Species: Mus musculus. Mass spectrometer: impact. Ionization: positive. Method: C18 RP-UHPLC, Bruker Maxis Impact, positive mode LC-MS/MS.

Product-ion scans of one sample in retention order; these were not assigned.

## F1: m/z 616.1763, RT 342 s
+++ [40-100%]:
616.176
++ [10-40%]:
557.163 558.165
+ [0-10%]:
393.968 475.995 477.990 498.152 540.008 558.015 614.180

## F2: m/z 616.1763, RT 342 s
+++ [40-100%]:
616.176
++ [10-40%]:
540.005 557.164
+ [0-10%]:
393.973 415.979 455.990 475.999 477.991 558.166 614.183

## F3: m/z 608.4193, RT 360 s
+++ [40-100%]:
357.277 449.257
++ [10-40%]:
358.281 431.246 450.259 467.267
+ [0-10%]:
339.268 413.234 432.250 468.271

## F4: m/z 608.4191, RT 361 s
+++ [40-100%]:
357.278 447.240
++ [10-40%]:
358.283 410.256 448.242 449.256 450.259 467.263
+ [0-10%]:
429.228 431.243

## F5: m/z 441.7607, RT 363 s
+++ [40-100%]:
299.257
++ [10-40%]:
268.263 300.259
+ [0-10%]:
95.084 98.983 149.094 243.230

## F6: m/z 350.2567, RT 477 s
+++ [40-100%]:
313.203 331.214
++ [10-40%]:
130.999 149.011 167.021 223.046 295.194 332.218
+ [0-10%]:
112.027 296.192

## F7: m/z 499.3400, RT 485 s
+++ [40-100%]:
499.339
+ [0-10%]:
337.202 497.277 497.329

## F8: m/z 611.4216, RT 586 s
+++ [40-100%]:
611.426

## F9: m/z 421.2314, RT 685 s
+++ [40-100%]:
352.678 353.179
++ [10-40%]:
147.114 262.048 271.107 278.078 344.662 353.676 354.177 403.205
